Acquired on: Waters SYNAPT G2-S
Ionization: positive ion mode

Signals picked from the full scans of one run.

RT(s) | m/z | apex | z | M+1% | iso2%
7 | 459.274 | 1.9e3 | - | - | -
13 | 286.893 | 3.2e3 | - | - | -
14 | 224.913 | 3.5e3 | - | - | -
14 | 522.835 | 3.4e3 | - | - | -
14 | 434.854 | 2.6e3 | - | - | -
14 | 266.928 | 2.1e3 | - | - | -
15 | 170.991 | 1.4e3 | - | - | -
18 | 850.552 | 6.9e4 | 1 | 48 | -
18 | 876.566 | 4.7e4 | 1 | 51 | -
18 | 822.523 | 3.8e4 | 1 | 49 | -
18 | 848.537 | 3.7e4 | 1 | 50 | -
18 | 874.552 | 1.6e4 | 1 | 53 | -
18 | 898.551 | 1.4e4 | - | - | -
18 | 872.540 | 1.4e4 | - | - | -
18 | 473.320 | 1.2e4 | - | - | -
18 | 900.563 | 9.3e3 | - | - | -
18 | 858.556 | 8.2e3 | - | - | -
18 | 475.318 | 5.8e3 | - | - | -
19 | 323.225 | 4.0e4 | - | - | -
19 | 445.120 | 2.1e4 | - | - | -
19 | 824.553 | 1.8e4 | - | - | -
19 | 796.522 | 1.6e4 | - | - | -
19 | 371.101 | 1.5e4 | - | - | -
20 | 295.194 | 7.6e4 | - | - | -
20 | 321.210 | 6.7e4 | 1 | 24 | -
20 | 293.178 | 6.5e4 | - | - | -
20 | 337.182 | 3.1e4 | - | - | -
20 | 281.175 | 3.0e4 | - | - | -
20 | 267.162 | 2.4e4 | - | - | -
20 | 798.539 | 2.4e4 | - | - | -
20 | 355.070 | 2.4e4 | - | - | -
20 | 309.151 | 2.3e4 | - | - | -
20 | 309.205 | 1.8e4 | - | - | -
20 | 307.193 | 1.6e4 | - | - | -
20 | 237.079 | 1.5e4 | - | - | -
20 | 429.088 | 1.4e4 | - | - | -
22 | 338.342 | 2.4e4 | - | - | -
22 | 728.519 | 1.9e4 | 1 | 54 | -
22 | 385.754 | 1.9e4 | - | - | -
22 | 149.023 | 1.7e4 | - | - | -
23 | 732.553 | 8.9e5 | 1 | 42 | 27
23 | 746.566 | 1.6e5 | 1 | 50 | 22
23 | 441.297 | 1.4e5 | 1 | 29 | -
23 | 706.537 | 1.2e5 | 1 | 49 | 15
23 | 754.536 | 9.7e4 | 1 | 49 | -
23 | 730.537 | 9.6e4 | 1 | 46 | -
23 | 455.314 | 6.0e4 | 1 | 30 | -
23 | 313.274 | 5.7e4 | 1 | 24 | -
23 | 704.521 | 5.3e4 | 1 | 59 | -
23 | 413.267 | 4.8e4 | 1 | 25 | -
23 | 577.517 | 4.4e4 | 1 | 44 | -
23 | 716.522 | 3.9e4 | 1 | 57 | -
23 | 419.315 | 3.2e4 | - | - | -
23 | 778.536 | 3.1e4 | 1 | 64 | -
23 | 469.328 | 2.8e4 | - | - | -
23 | 723.508 | 2.5e4 | - | - | -
23 | 385.234 | 2.3e4 | - | - | -
23 | 427.282 | 2.2e4 | - | - | -
23 | 549.486 | 2.2e4 | - | - | -
23 | 862.628 | 2.2e4 | - | - | -
23 | 627.533 | 2.1e4 | - | - | -
23 | 433.330 | 1.8e4 | - | - | -
23 | 678.506 | 1.7e4 | - | - | -
23 | 311.257 | 1.6e4 | - | - | -
23 | 481.400 | 1.6e4 | - | - | -
23 | 421.320 | 1.6e4 | - | - | -
23 | 427.393 | 1.6e4 | - | - | -
23 | 383.141 | 1.5e4 | - | - | -
23 | 800.552 | 1.4e4 | - | - | -
23 | 611.539 | 1.4e4 | - | - | -
23 | 275.163 | 1.4e4 | - | - | -
23 | 679.511 | 1.4e4 | - | - | -
23 | 629.548 | 1.4e4 | - | - | -
23 | 824.613 | 1.2e4 | - | - | -
23 | 447.348 | 1.2e4 | - | - | -
23 | 703.507 | 1.2e4 | - | - | -
23 | 681.492 | 1.1e4 | - | - | -
23 | 825.556 | 1.1e4 | - | - | -
23 | 476.312 | 1.1e4 | - | - | -
23 | 411.398 | 9.6e3 | - | - | -
24 | 760.583 | 2.8e6 | 1 | 43 | 12
24 | 786.599 | 2.0e6 | 1 | 47 | 22
24 | 758.568 | 9.9e5 | 1 | 45 | -
24 | 808.583 | 6.8e5 | 1 | 46 | -
24 | 794.603 | 5.4e5 | 1 | 46 | -
24 | 782.567 | 5.3e5 | 1 | 46 | -
24 | 784.583 | 5.3e5 | 1 | 45 | -
24 | 550.628 | 5.0e5 | 1 | 42 | 8
24 | 768.587 | 5.0e5 | 1 | 43 | -
24 | 792.588 | 4.4e5 | 1 | 48 | -
24 | 746.603 | 4.1e5 | 1 | 44 | 13
24 | 810.597 | 3.6e5 | 1 | 43 | -
24 | 806.568 | 3.6e5 | 1 | 49 | -
24 | 832.583 | 3.3e5 | 1 | 51 | -
24 | 834.598 | 2.6e5 | 1 | 47 | -
24 | 184.073 | 2.5e5 | 1 | 6 | -
24 | 750.541 | 2.4e5 | 1 | 48 | -
24 | 718.573 | 2.3e5 | 1 | 44 | -
24 | 752.556 | 2.0e5 | 1 | 43 | -
24 | 780.552 | 1.8e5 | 1 | 49 | -
